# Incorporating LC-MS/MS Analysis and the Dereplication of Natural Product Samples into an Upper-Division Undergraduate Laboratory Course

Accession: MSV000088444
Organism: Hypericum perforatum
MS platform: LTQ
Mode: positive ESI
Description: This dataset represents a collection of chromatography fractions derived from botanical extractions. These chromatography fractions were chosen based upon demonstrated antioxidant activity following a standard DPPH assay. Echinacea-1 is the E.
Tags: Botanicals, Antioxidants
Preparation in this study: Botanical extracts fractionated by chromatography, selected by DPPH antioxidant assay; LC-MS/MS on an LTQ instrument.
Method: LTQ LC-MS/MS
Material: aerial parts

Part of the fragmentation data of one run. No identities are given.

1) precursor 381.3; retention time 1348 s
145.0	13
209.0	14
241.1	14
251.1	30
255.1	13
279.2	15
293.2	18
299.0	14
319.2	18
321.2	30
323.2	60
335.1	23
345.2	19
363.3	100

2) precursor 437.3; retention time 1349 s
265.2	16
279.3	15
293.1	16
307.1	24
323.0	22
331.3	16
335.2	19
349.2	14
363.3	13
375.2	16
377.3	80
379.1	40
419.3	100
437.3	32

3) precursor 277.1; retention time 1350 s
161.0	13
175.1	8
177.1	9
207.1	7
217.2	11
219.1	8
221.1	11
231.1	17
235.1	70
236.0	100
241.2	17
253.7	7
259.2	44
277.3	34

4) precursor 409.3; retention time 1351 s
237.1	11
251.2	15
279.1	21
290.9	10
309.2	10
311.3	10
321.2	17
335.1	11
349.3	34
351.1	41
363.2	19
373.3	32
391.2	100
409.2	16

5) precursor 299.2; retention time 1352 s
98.9	23
159.1	9
187.1	9
229.0	8
238.2	30
239.1	12
253.2	22
254.2	23
255.0	10
256.1	8
268.3	98
271.2	23
281.1	100
282.3	34

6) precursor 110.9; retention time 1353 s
68.8	12
82.8	7
90.4	100
92.8	7
99.2	12
110.9	8

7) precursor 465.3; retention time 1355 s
177.0	3
178.1	3
179.0	3
220.9	3
307.2	3
363.4	4
377.2	3
401.4	6
403.4	6
405.4	14
407.3	5
419.4	7
429.3	16
447.4	100

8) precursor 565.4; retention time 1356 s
321.1	14
323.1	20
335.2	13
393.3	14
407.2	14
477.3	22
503.3	21
505.3	80
507.3	31
519.3	21
521.3	19
528.8	16
547.3	100
548.2	15

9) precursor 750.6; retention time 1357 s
264.3	8
491.4	9
521.3	8
548.5	10
594.3	9
614.0	9
674.5	16
692.6	9
697.0	9
697.7	12
708.8	15
714.6	11
715.6	25
732.5	100

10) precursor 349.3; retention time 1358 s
122.9	6
205.1	13
220.9	7
261.1	12
275.1	9
289.2	35
291.0	33
303.0	9
305.2	6
308.1	12
313.1	15
331.2	100
334.1	6
349.3	58

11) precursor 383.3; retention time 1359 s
147.1	30
149.0	33
161.0	43
163.1	34
175.1	28
201.2	44
203.1	29
215.1	28
229.1	66
243.2	52
273.3	25
323.3	28
347.2	27
365.2	100

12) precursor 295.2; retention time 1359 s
122.9	10
136.9	9
149.1	29
169.0	6
207.0	17
225.2	12
235.0	12
237.1	24
241.3	8
249.2	11
253.1	8
259.2	14
267.1	17
277.2	100

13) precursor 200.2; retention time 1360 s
70.9	10
73.8	14
84.9	6
87.8	100
97.0	7
100.0	7
101.9	86
116.0	35
130.0	11
144.0	10
158.1	5
172.1	7
182.0	12
200.1	36

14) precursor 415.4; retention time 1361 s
209.0	7
255.0	14
268.3	6
269.1	7
271.3	6
313.1	6
319.1	13
327.2	5
353.3	5
354.3	6
355.3	11
369.5	7
379.4	10
397.3	100

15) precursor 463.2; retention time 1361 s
177.0	11
319.2	1
385.4	2
399.4	10
403.4	5
409.4	2
417.4	12
427.3	18
435.4	3
445.3	100

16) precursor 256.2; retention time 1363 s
87.9	32
101.9	27
116.0	12
130.1	8
137.0	15
158.2	10
171.9	7
195.9	14
200.1	7
214.9	15
227.2	9
238.1	100
242.2	27
256.1	10

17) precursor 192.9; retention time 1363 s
109.1	15
121.0	12
123.0	9
133.0	18
135.1	16
137.0	25
147.0	31
149.0	7
150.9	40
151.9	5
157.0	5
165.0	21
175.1	100
193.1	7

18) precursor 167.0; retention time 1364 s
92.8	3
94.9	50
96.7	3
106.8	21
108.9	20
110.7	12
120.9	17
122.9	31
124.9	22
125.9	7
130.7	4
139.0	23
148.9	100
166.9	10

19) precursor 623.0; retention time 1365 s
319.2	19
337.3	25
395.1	23
450.6	22
504.2	19
508.5	20
549.2	22
562.3	36
563.2	53
565.3	32
586.5	33
604.2	100
605.4	58
613.4	28

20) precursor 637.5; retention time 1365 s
303.0	18
337.1	17
349.2	18
407.3	33
449.2	21
505.4	21
507.2	31
525.3	23
549.2	28
563.4	22
577.5	46
581.4	69
619.4	100
637.4	17

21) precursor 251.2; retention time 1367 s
122.9	11
133.1	10
149.0	10
162.9	13
166.9	11
173.0	11
187.0	8
191.0	21
193.0	24
195.2	9
205.1	21
209.1	10
215.2	38
233.1	100

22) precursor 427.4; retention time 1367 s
171.1	12
189.0	11
203.1	14
241.2	12
245.2	15
267.1	12
366.0	11
367.3	11
381.2	11
385.4	22
391.3	10
399.4	36
409.3	100
427.3	14

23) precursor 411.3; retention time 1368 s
145.0	5
159.1	6
175.0	11
213.1	5
225.1	6
239.1	9
253.1	10
267.2	5
271.2	6
281.3	6
295.2	10
299.3	5
383.4	8
393.3	100

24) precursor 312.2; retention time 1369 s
168.1	16
222.7	15
234.2	11
252.2	14
252.9	12
254.2	11
258.2	10
266.1	35
270.5	19
271.3	13
276.1	18
294.2	100
295.3	13
312.3	23

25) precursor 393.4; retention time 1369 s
157.0	100
159.0	46
171.0	56
197.0	53
211.1	41
225.1	54
239.2	69
253.2	90
281.3	60
295.2	69
309.3	43
335.3	44
337.3	36
375.2	72

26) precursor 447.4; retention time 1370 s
176.9	24
178.0	25
359.2	12
363.3	11
376.6	13
387.3	24
389.4	34
401.5	19
403.3	15
405.4	23
411.3	28
419.1	10
429.3	100
447.4	11

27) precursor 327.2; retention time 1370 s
98.9	11
122.9	11
197.1	14
211.1	20
235.0	12
239.0	18
253.1	44
266.2	26
271.1	13
281.3	16
282.3	63
291.2	16
299.2	12
309.1	100

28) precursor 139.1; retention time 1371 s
56.8	2
68.8	8
78.9	3
80.9	6
82.8	3
92.8	13
94.9	14
96.9	78
97.9	6
110.9	29
114.0	2
120.9	100
124.0	2
139.0	16

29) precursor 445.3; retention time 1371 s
176.9	100
179.1	12
305.3	6
319.3	8
333.3	6
347.3	7
361.2	9
375.2	9
385.3	7
389.3	11
399.3	21
403.3	45
417.3	11
427.4	57

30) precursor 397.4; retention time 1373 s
147.1	69
149.0	44
161.1	77
189.0	57
203.1	60
215.2	47
229.2	53
243.2	97
257.1	100
261.2	46
287.3	56
301.3	47
315.3	58
379.3	97
